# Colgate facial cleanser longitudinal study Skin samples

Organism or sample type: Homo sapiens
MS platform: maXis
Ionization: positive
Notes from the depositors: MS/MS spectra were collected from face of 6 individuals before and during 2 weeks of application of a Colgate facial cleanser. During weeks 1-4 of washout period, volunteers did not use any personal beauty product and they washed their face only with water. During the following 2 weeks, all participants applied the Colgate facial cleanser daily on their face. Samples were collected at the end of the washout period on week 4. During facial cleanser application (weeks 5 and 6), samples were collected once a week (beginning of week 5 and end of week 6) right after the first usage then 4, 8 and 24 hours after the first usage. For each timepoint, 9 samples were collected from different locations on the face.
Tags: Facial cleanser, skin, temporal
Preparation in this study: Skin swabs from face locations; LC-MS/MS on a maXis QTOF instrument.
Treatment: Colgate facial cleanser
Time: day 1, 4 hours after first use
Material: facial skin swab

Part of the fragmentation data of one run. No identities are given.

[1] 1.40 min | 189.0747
(118.0620,555)|(125.9836,563)|(144.0792,467)|(145.0898,370)|(146.0643,1000)|(147.0541,378)|(148.1751,393)|(170.0682,778).

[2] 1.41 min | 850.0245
(227.9369,45)|(245.9376,95)|(267.9946,38)|(319.9464,48)|(328.9588,52)|(329.9839,45)|(340.9270,37)|(359.9413,37)|(431.9431,74)|(451.9536,87)|(563.9588,95)|(636.9808,44)|(675.9803,62)|(695.9987,73)|(807.8835,39)|(807.9917,1000)|(808.9962,137)|(809.9946,37).

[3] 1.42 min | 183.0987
(86.0285,32)|(97.9648,66)|(98.9651,88)|(109.1018,57)|(113.9658,64)|(136.0676,103)|(141.9536,53)|(155.0613,62)|(159.9523,178)|(159.9731,122)|(162.9899,24)|(165.0814,71)|(166.0924,77)|(177.9591,62)|(178.9639,73)|(183.1015,1000).

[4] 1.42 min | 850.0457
(224.9250,147)|(225.1406,172)|(228.9153,163)|(241.0735,143)|(288.0090,145)|(307.9975,145)|(332.1485,149)|(357.9728,156)|(451.9854,165)|(635.9630,183)|(656.0025,176)|(675.9343,158)|(675.9897,169)|(808.0223,951)|(808.0673,1000)|(808.9525,240)|(808.9940,303)|(809.0629,216).

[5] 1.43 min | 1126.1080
(188.0728,418)|(189.0712,68)|(205.0984,1000)|(206.0993,99)|(207.1048,39)|(922.0245,200)|(923.0357,39).

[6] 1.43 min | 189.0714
(91.0522,284)|(143.0698,216)|(144.0790,385)|(146.0592,1000)|(160.0830,178)|(162.0103,183).

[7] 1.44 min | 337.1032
(151.0843,25)|(191.9723,27)|(215.0557,32)|(223.1110,21)|(235.0863,19)|(241.0463,29)|(273.0949,21)|(283.0033,33)|(287.1191,28)|(291.0466,29)|(294.2364,34)|(295.0544,22)|(311.2110,38)|(335.1539,25)|(335.1900,52)|(335.2135,72)|(335.2582,26)|(337.1008,1000).

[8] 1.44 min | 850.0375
(227.9248,77)|(228.9075,83)|(233.9861,57)|(246.9180,65)|(319.9326,108)|(409.9830,53)|(431.9358,67)|(523.9470,45)|(544.9702,48)|(583.9902,55)|(627.9730,60)|(655.9683,102)|(675.7789,49)|(675.9606,72)|(808.0040,1000)|(809.0073,197)|(809.9916,63)|(850.0374,302).

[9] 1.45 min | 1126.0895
(118.0578,56)|(132.0838,68)|(146.0611,43)|(188.0266,63)|(188.0719,421)|(189.0682,32)|(205.0963,1000)|(206.1086,38)|(207.0820,39)|(267.9477,34)|(306.0594,45)|(675.9832,36)|(701.9197,33)|(789.9576,43)|(922.0193,291)|(923.0341,56)|(945.0616,35)|(1108.7894,34).

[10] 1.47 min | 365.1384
(167.0693,530)|(183.0871,623)|(219.1532,643)|(253.0902,357)|(317.1822,490)|(337.1742,398)|(339.2364,592)|(346.1196,469)|(347.0923,674)|(363.1239,755)|(363.1758,1000).

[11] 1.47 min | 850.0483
(206.9927,66)|(248.9142,73)|(250.8894,59)|(267.0101,67)|(291.9382,53)|(297.9308,58)|(320.9178,68)|(339.9472,117)|(451.9676,56)|(461.9838,61)|(470.9529,58)|(543.9574,69)|(655.9734,69)|(675.9879,138)|(695.9826,68)|(807.9912,1000)|(808.9949,93)|(850.0432,380).

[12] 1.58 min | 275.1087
(99.9922,170)|(107.0663,177)|(117.0897,209)|(143.0828,183)|(165.1240,177)|(183.1065,96)|(223.0919,206)|(230.1498,170)|(246.1289,209)|(257.2502,222)|(258.2140,158)|(260.1162,119)|(272.1087,177)|(273.1532,187)|(275.1098,1000).

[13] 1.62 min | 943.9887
(254.1564,99)|(267.0883,81)|(301.1868,94)|(413.1224,96)|(445.1171,106)|(463.1430,99)|(468.8747,61)|(494.0027,142)|(509.8930,104)|(533.9265,86)|(552.9345,86)|(571.2043,137)|(602.9458,86)|(661.2039,99)|(786.0219,127)|(799.2526,84)|(937.0348,76)|(944.0009,1000).

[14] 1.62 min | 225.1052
(95.0849,203)|(99.0444,231)|(167.0673,178)|(183.9281,171)|(183.9587,108)|(191.1752,105)|(201.9663,231)|(207.0986,168)|(207.1431,199)|(225.1068,1000).

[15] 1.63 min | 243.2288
(127.0777,506)|(183.0965,333)|(187.1674,375)|(191.1133,381)|(201.1774,292)|(241.1017,226)|(243.2275,1000).

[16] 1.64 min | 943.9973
(283.0050,521)|(345.1374,448)|(369.0991,396)|(383.0802,396)|(526.9504,354)|(541.6052,1000)|(611.7719,198)|(637.1854,573)|(664.6851,323)|(683.1156,250)|(684.7725,167)|(705.1120,521)|(754.0394,687)|(791.1777,500)|(924.3572,323)|(926.1832,198).

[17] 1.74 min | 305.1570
(110.0703,556)|(121.0586,104)|(137.0618,530)|(143.1084,522)|(167.1305,539)|(183.1124,617)|(195.0920,470)|(259.1300,296)|(278.2477,330)|(303.0902,1000)|(303.1688,661).

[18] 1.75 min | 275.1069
(98.0592,784)|(109.0667,807)|(139.1085,534)|(162.0320,489)|(163.0596,602)|(193.1060,841)|(213.0936,602)|(214.0955,659)|(217.1214,1000)|(220.1362,580)|(227.2153,500)|(233.9674,500)|(237.0611,466)|(242.1339,636)|(257.1134,568)|(260.1457,511)|(273.0793,625)|(273.1260,580).

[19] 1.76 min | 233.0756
(177.0012,54)|(196.1591,120)|(215.0985,33)|(231.0858,47)|(233.0750,1000).

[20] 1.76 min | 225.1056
(95.0872,221)|(123.1138,127)|(161.9416,139)|(177.9712,161)|(183.0950,176)|(201.1141,191)|(207.1434,164)|(209.1552,379)|(225.1077,1000).

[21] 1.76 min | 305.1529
(153.0907,116)|(155.1086,124)|(223.1517,83)|(227.1767,69)|(239.0979,94)|(240.9812,67)|(261.2201,85)|(269.2389,94)|(303.1288,77)|(305.1568,1000).

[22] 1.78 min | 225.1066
(109.0970,25)|(111.0783,135)|(159.9652,59)|(191.1352,67)|(207.0628,88)|(208.0645,78)|(209.1806,42)|(225.1102,1000).

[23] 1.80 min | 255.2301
(87.0486,128)|(99.0523,183)|(107.0909,111)|(121.1007,158)|(123.1145,114)|(129.1079,181)|(139.1167,174)|(152.1462,123)|(171.1405,107)|(185.1581,148)|(194.1048,53)|(195.0503,111)|(197.0739,88)|(211.0553,114)|(213.0041,95)|(219.2117,334)|(237.2227,459)|(239.1524,1000).

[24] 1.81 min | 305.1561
(87.0506,231)|(122.0400,392)|(126.0689,654)|(137.0625,1000)|(190.9988,208)|(195.0996,461)|(198.1100,569)|(265.0554,438)|(269.2500,85)|(273.1026,315)|(276.1525,461)|(303.1791,369)|(303.2543,231).

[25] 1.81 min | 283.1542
(111.1109,174)|(119.0688,192)|(123.1057,232)|(144.1092,189)|(165.1622,204)|(184.1413,219)|(207.0896,165)|(221.1163,232)|(224.1150,146)|(225.0960,177)|(243.2354,320)|(247.1360,192)|(251.1911,159)|(265.2629,265)|(266.0795,189)|(267.0849,192)|(281.1527,174)|(283.1582,1000).

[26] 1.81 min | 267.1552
(103.0399,765)|(108.0946,1000)|(112.0457,486)|(189.1239,450)|(191.1735,504)|(193.0844,441)|(197.1186,504)|(217.2001,234)|(221.0775,279)|(239.1435,522)|(249.1538,468)|(265.0546,315)|(265.1285,216).

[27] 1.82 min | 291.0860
(113.0622,124)|(123.0413,342)|(124.0464,128)|(130.0476,110)|(139.0377,417)|(161.0512,119)|(165.0494,216)|(166.0446,119)|(171.0495,99)|(182.0822,105)|(191.0399,136)|(197.1845,135)|(207.0602,199)|(257.1324,98)|(273.0775,158)|(289.0995,152)|(289.1432,161)|(291.0829,1000).

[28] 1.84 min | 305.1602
(93.0652,149)|(137.0562,170)|(151.0334,120)|(197.9791,79)|(205.0915,55)|(223.0861,81)|(232.0842,63)|(245.0282,99)|(249.0331,71)|(259.0892,111)|(259.1353,57)|(260.1559,105)|(265.0058,82)|(265.1339,74)|(290.0404,55)|(303.1204,57)|(303.2362,81)|(305.1569,1000).

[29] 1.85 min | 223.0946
(133.0180,1000)|(182.9779,795)|(189.0865,1000).

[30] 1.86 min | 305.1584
(99.0427,348)|(137.0438,803)|(137.0576,772)|(179.1091,379)|(188.0651,772)|(234.1287,636)|(243.0853,757)|(259.1168,667)|(268.1055,1000)|(273.1025,1000).

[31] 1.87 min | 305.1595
(123.0605,105)|(134.0357,137)|(137.0610,130)|(139.0536,101)|(168.0676,105)|(169.0625,74)|(177.1592,112)|(205.0813,196)|(210.1787,126)|(241.0038,107)|(247.1333,101)|(260.1501,103)|(284.0914,61)|(300.1849,137)|(303.0829,116)|(305.1553,1000).

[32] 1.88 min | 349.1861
(78.9070,68)|(110.0292,91)|(121.0992,87)|(151.0919,102)|(185.0724,71)|(186.0901,119)|(209.1340,68)|(223.1286,77)|(227.0650,65)|(231.1070,76)|(275.0937,108)|(303.0732,88)|(322.1226,60)|(332.1905,68)|(347.1836,80)|(347.2090,66)|(347.2730,113)|(349.1839,1000).

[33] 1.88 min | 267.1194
(91.0559,360)|(127.1122,294)|(138.1279,159)|(156.0753,291)|(173.0949,218)|(190.1220,263)|(212.9759,73)|(225.1042,118)|(226.9894,76)|(227.2081,239)|(233.2184,180)|(239.1468,190)|(249.1993,135)|(251.0930,194)|(251.1657,177)|(265.1438,287)|(267.1190,1000).

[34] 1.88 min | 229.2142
(86.0910,715)|(96.0904,571)|(149.0669,869)|(157.1598,1000)|(161.0359,977)|(185.0432,548)|(186.9493,429)|(195.1101,453)|(207.0789,131)|(211.1012,691)|(211.1301,869)|(211.1611,500)|(213.0930,500)|(213.1194,619).

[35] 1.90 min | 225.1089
(167.0764,178)|(225.1127,1000).

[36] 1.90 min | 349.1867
(125.0591,47)|(153.0564,49)|(169.0509,43)|(170.0588,39)|(182.0529,46)|(185.0799,318)|(186.0870,51)|(187.0896,69)|(200.9998,49)|(211.0325,51)|(213.0451,51)|(267.0334,46)|(283.1639,73)|(291.0698,46)|(302.1250,41)|(327.1654,69)|(329.1659,63)|(349.1830,1000).

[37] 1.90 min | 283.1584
(85.0643,480)|(89.0582,277)|(157.1164,487)|(167.1425,230)|(176.0981,284)|(177.1019,209)|(185.1467,345)|(193.1181,311)|(196.0462,318)|(205.1138,338)|(223.0924,554)|(225.2179,365)|(237.1306,352)|(253.0820,311)|(265.1448,1000)|(265.2511,547)|(280.2217,243)|(281.1324,466).

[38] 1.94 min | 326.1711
(99.0772,174)|(103.0708,191)|(111.1169,171)|(156.0739,141)|(168.0624,138)|(177.1077,276)|(213.0847,166)|(247.1562,155)|(262.1463,238)|(265.1703,149)|(280.1707,652)|(281.1730,284)|(282.1759,199)|(284.1682,149)|(285.2657,135)|(303.3033,141)|(324.2291,166)|(326.1751,1000).

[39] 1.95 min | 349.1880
(153.0546,441)|(167.0157,156)|(167.0692,178)|(171.0968,126)|(185.0813,1000)|(186.0806,142)|(187.0868,208)|(193.0168,121)|(247.0596,134)|(251.0606,153)|(280.9941,148)|(285.0382,126)|(305.1306,153)|(308.0969,140)|(319.1943,107)|(327.1663,96)|(333.1383,131)|(346.1849,96).

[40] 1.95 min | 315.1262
(105.0340,142)|(149.0558,1000)|(150.0585,69)|(175.0878,50)|(191.0674,72)|(209.0803,89)|(221.0390,81)|(241.0575,64)|(263.1226,49)|(263.1574,192)|(270.1289,65)|(297.1086,62)|(297.1562,167)|(298.1649,110)|(298.2143,50)|(299.1060,46)|(313.1103,56)|(313.1502,45).

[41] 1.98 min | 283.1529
(89.0520,111)|(95.0835,129)|(103.0779,115)|(109.0977,143)|(125.1250,125)|(127.1002,127)|(133.0785,170)|(145.1053,161)|(168.0660,145)|(177.1102,197)|(223.0938,159)|(225.1050,102)|(234.0719,116)|(243.2319,308)|(244.2242,127)|(247.2309,129)|(264.1687,109)|(283.1499,1000).

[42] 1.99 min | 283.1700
(110.0712,526)|(115.0689,423)|(154.1263,350)|(161.0434,650)|(167.1068,402)|(177.1108,1000)|(183.1017,504)|(205.1919,350)|(207.0804,445)|(207.1019,358)|(220.1315,394)|(225.2220,358)|(237.2314,533)|(240.1497,496)|(243.2127,467)|(257.0831,350)|(262.1568,365)|(265.1360,664).

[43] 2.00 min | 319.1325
(127.0424,434)|(159.0674,390)|(167.0765,465)|(183.0144,289)|(194.0271,352)|(195.0376,447)|(208.0812,333)|(227.0871,686)|(240.0415,289)|(245.1046,289)|(254.1101,296)|(261.1251,333)|(271.1364,396)|(272.1567,327)|(276.9497,314)|(287.1860,296)|(297.1491,327)|(303.1603,1000).

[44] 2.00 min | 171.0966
(125.1656,47)|(131.9227,171)|(148.0172,165)|(155.1061,153)|(156.0305,86)|(156.1039,209)|(171.0984,1000).

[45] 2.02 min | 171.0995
(127.0386,215)|(171.0970,1000).

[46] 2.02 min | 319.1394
(160.0953,45)|(165.0584,52)|(194.0591,41)|(197.0871,66)|(206.1162,40)|(220.1429,52)|(223.0845,24)|(227.0620,30)|(227.0860,65)|(231.0566,17)|(254.2183,26)|(257.0968,38)|(261.1305,114)|(273.1818,40)|(297.0089,35)|(303.1411,56)|(317.2084,74)|(319.1378,1000).

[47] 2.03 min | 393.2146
(84.9573,444)|(90.0952,603)|(123.1124,397)|(139.0551,381)|(167.0612,405)|(181.0792,1000)|(185.0702,349)|(193.0886,508)|(223.0976,365)|(241.9771,532)|(263.1333,492)|(293.0789,413)|(328.1808,524)|(341.1202,547)|(348.1871,381)|(359.1696,365)|(377.1575,436)|(391.1578,452).

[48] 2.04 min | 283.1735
(84.0865,454)|(89.0528,454)|(95.0893,787)|(111.0854,525)|(123.0441,695)|(133.0757,447)|(133.0932,936)|(135.1136,482)|(161.0825,667)|(177.1223,1000)|(195.1212,588)|(207.1030,553)|(225.1188,439)|(225.2192,546)|(240.1457,432)|(243.2418,461)|(265.2543,709)|(266.1530,830).

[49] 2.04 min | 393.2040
(149.0273,874)|(178.1092,575)|(185.0862,448)|(192.0590,494)|(197.0860,586)|(204.0022,736)|(226.1119,610)|(256.1024,690)|(285.1821,1000)|(287.1537,402)|(297.1148,322)|(312.0894,621)|(335.3445,598)|(347.1945,667)|(368.1068,425)|(375.0480,448).

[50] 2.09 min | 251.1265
(183.1077,33)|(189.1125,14)|(199.1512,44)|(205.0603,59)|(209.0784,44)|(234.0691,46)|(251.1276,1000).

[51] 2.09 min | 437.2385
(165.0654,119)|(183.0481,92)|(185.1478,100)|(209.0802,93)|(216.0975,116)|(240.1187,112)|(243.0739,116)|(251.1392,135)|(281.1151,88)|(316.1027,95)|(337.1132,202)|(374.1599,90)|(387.1608,100)|(417.0669,90)|(419.1881,99)|(435.1346,88)|(435.1978,151)|(437.2419,1000).

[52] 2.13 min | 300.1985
(123.0455,60)|(133.0843,63)|(137.0582,42)|(164.0979,43)|(171.1043,55)|(177.1040,45)|(185.0783,60)|(194.0608,78)|(209.0750,91)|(215.0651,84)|(219.2162,86)|(237.0003,45)|(240.1372,54)|(257.2417,65)|(280.1530,48)|(281.1599,53)|(283.1723,1000)|(284.1760,163).

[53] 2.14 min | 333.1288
(137.0557,1000)|(139.0586,189)|(143.1029,148)|(149.0569,422)|(150.0492,148)|(151.0602,127)|(167.0654,764)|(168.0673,249)|(184.0768,139)|(185.0885,132)|(202.1179,155)|(205.0975,157)|(229.1560,152)|(251.0281,182)|(275.0832,148)|(275.1063,189)|(316.1619,162)|(331.0413,134).

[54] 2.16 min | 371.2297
(89.0569,208)|(107.0847,368)|(133.0846,1000)|(157.0807,245)|(177.1113,190)|(178.1166,238)|(179.0233,260)|(221.1365,249)|(224.0225,231)|(229.0845,253)|(229.9303,238)|(253.1353,257)|(259.1011,201)|(265.1720,212)|(278.0325,260)|(283.1797,231)|(354.2121,201)|(369.1163,573).

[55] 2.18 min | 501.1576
(133.0783,53)|(151.0432,51)|(167.0649,49)|(170.0658,66)|(177.1045,114)|(183.0988,49)|(184.0754,39)|(185.0756,62)|(205.0364,46)|(248.1464,42)|(255.0145,38)|(281.1452,54)|(283.0735,38)|(303.0509,57)|(317.0982,56)|(369.1201,52)|(410.2037,44)|(501.1576,1000).

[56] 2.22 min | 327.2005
(89.0569,183)|(93.0628,91)|(116.0751,126)|(133.0876,198)|(158.9976,114)|(177.1139,193)|(205.1671,73)|(221.0879,78)|(221.1459,120)|(226.1084,89)|(239.1478,107)|(291.1465,76)|(307.1475,101)|(308.2231,73)|(309.1573,82)|(310.1621,76)|(325.1600,81)|(327.1959,1000).

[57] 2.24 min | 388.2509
(113.0664,121)|(133.0871,392)|(163.1147,93)|(167.0708,134)|(177.1100,401)|(199.0318,88)|(207.1356,126)|(227.0664,101)|(236.0841,125)|(254.0215,99)|(267.1278,99)|(289.1955,101)|(321.1291,97)|(327.2022,104)|(352.1329,121)|(369.1514,106)|(371.2200,1000)|(372.2237,132).

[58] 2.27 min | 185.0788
(97.0651,56)|(125.0547,51)|(139.0427,83)|(149.0916,46)|(153.0569,131)|(154.0726,79)|(159.9649,53)|(185.0770,1000).

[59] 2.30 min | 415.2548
(89.0585,295)|(91.9699,99)|(133.0878,439)|(134.0905,198)|(165.0569,141)|(177.1107,379)|(209.0764,136)|(227.0959,130)|(247.1030,177)|(317.1928,162)|(353.1862,141)|(387.1456,125)|(393.0550,110)|(399.2191,112)|(400.2359,110)|(400.2497,144)|(413.2668,167)|(415.2594,1000).

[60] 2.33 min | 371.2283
(89.0522,112)|(89.0623,132)|(133.0780,329)|(133.0960,172)|(137.0625,202)|(175.0915,109)|(177.1144,471)|(183.1160,116)|(223.0673,128)|(235.1156,172)|(269.1002,134)|(309.2043,161)|(320.1807,203)|(327.2049,140)|(355.1621,215)|(355.2021,217)|(369.2105,128)|(371.2332,1000).

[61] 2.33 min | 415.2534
(84.0435,266)|(89.0557,256)|(133.0860,894)|(163.0554,290)|(175.1032,338)|(177.1066,1000)|(178.1008,295)|(199.0907,256)|(205.0438,275)|(221.1386,348)|(241.1110,387)|(251.0766,295)|(251.1282,343)|(263.9811,778)|(283.1841,367)|(328.1857,372)|(371.2346,522)|(398.2017,353).

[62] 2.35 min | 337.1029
(82.0225,55)|(123.0802,23)|(139.0346,47)|(139.0512,63)|(167.0614,77)|(204.0748,52)|(245.0664,22)|(259.1198,51)|(287.0980,43)|(317.1660,74)|(318.1339,30)|(319.1181,39)|(320.1590,39)|(321.1502,82)|(335.1269,62)|(335.2097,38)|(337.1006,1000).

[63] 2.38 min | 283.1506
(89.0532,37)|(115.0772,43)|(166.0808,37)|(171.1470,45)|(176.0765,40)|(225.1079,44)|(225.2115,37)|(227.0868,55)|(237.2177,87)|(239.1953,38)|(243.2319,120)|(243.2478,124)|(244.2400,45)|(249.1101,38)|(249.1494,47)|(265.1376,233)|(281.1341,145)|(283.1495,1000).

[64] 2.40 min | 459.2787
(123.0392,268)|(133.0855,758)|(163.1052,222)|(177.1107,1000)|(191.1024,242)|(192.0686,225)|(197.0983,214)|(203.0729,379)|(209.1122,353)|(215.1068,217)|(226.0884,228)|(233.1065,239)|(245.1204,581)|(263.1295,464)|(265.1638,299)|(309.1892,305)|(327.1936,282)|(459.2779,857).

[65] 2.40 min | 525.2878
(140.0515,39)|(239.1134,38)|(246.1402,36)|(253.1418,42)|(265.1490,35)|(267.1248,97)|(271.1457,42)|(283.1482,105)|(295.1001,45)|(303.0637,34)|(325.1465,38)|(326.1605,35)|(337.0660,34)|(337.0945,55)|(341.1004,51)|(376.1900,46)|(493.2491,47)|(525.2923,1000).

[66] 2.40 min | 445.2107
(121.0597,74)|(161.1185,81)|(168.1007,85)|(175.0966,62)|(177.1087,116)|(183.1246,60)|(185.0745,61)|(217.1265,76)|(229.1238,153)|(240.0441,63)|(247.1355,246)|(253.1557,59)|(258.1018,65)|(259.0921,65)|(265.1439,1000)|(266.1537,90)|(363.1042,83)|(426.2352,79).

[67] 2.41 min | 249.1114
(95.0594,575)|(97.0282,553)|(107.0516,553)|(125.0995,777)|(131.0514,638)|(155.0525,575)|(159.0831,543)|(163.0975,585)|(163.1195,702)|(169.0792,1000)|(189.1119,617)|(192.1025,734)|(195.0834,617)|(198.0391,511)|(199.0729,511)|(213.1239,723)|(215.0805,745)|(230.0666,532).

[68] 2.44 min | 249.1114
(107.0438,120)|(115.0304,70)|(133.0468,70)|(159.0766,125)|(161.0965,99)|(167.0738,66)|(170.0602,78)|(171.0741,63)|(173.0535,66)|(187.0683,79)|(189.0948,124)|(190.0914,76)|(204.0786,97)|(216.9742,77)|(218.0956,104)|(231.1438,72)|(233.0717,92)|(249.1087,1000).

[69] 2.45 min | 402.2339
(89.0589,158)|(103.0341,191)|(107.0443,101)|(149.0577,92)|(158.0838,95)|(185.1174,125)|(191.0904,84)|(209.1462,92)|(221.1545,106)|(235.1118,85)|(243.1271,91)|(252.1491,96)|(277.0770,85)|(279.1382,135)|(283.1750,100)|(367.1817,108)|(385.2041,1000)|(386.2006,202).

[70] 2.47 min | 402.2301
(87.0439,53)|(103.0363,237)|(132.0717,58)|(133.0865,177)|(173.0582,56)|(176.1023,57)|(191.0698,66)|(235.1187,51)|(251.1568,106)|(269.1715,56)|(323.1628,51)|(337.0823,55)|(339.1879,86)|(369.1535,61)|(375.0747,53)|(385.2080,1000)|(386.2085,251)|(402.2322,391).

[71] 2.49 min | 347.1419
(129.0616,116)|(165.0567,137)|(167.0611,182)|(211.0661,1000)|(215.0733,163)|(225.0820,260)|(233.0798,112)|(239.0434,118)|(251.0958,205)|(253.0817,203)|(275.0942,132)|(293.1078,278)|(301.0889,154)|(309.1108,113)|(311.1219,529)|(312.1304,119)|(329.1259,119)|(347.1470,283).

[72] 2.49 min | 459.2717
(133.0480,384)|(133.0882,372)|(134.0937,111)|(149.0606,141)|(149.0943,154)|(173.0998,171)|(177.1092,423)|(191.1115,292)|(203.0640,242)|(209.1151,269)|(216.1551,104)|(219.1151,101)|(233.1076,118)|(245.1167,177)|(263.1205,409)|(295.1104,148)|(296.0925,139)|(459.2715,1000).

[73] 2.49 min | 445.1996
(99.0419,76)|(111.0473,53)|(165.1057,62)|(167.1055,128)|(189.1118,76)|(190.1276,58)|(199.1109,96)|(202.1318,57)|(217.1219,136)|(236.1031,67)|(247.1246,261)|(248.1144,55)|(248.1340,68)|(265.1435,1000)|(266.1498,204)|(294.1162,54)|(429.1885,89)|(429.2286,96).

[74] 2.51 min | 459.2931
(89.0605,332)|(115.0396,735)|(133.0439,703)|(133.0845,1000)|(149.0633,455)|(173.0555,483)|(173.0986,801)|(177.1235,745)|(191.1013,693)|(215.1067,423)|(221.1342,395)|(233.0857,444)|(245.1090,833)|(257.1224,322)|(263.1087,455)|(263.1420,374)|(293.1419,357)|(327.2037,462).
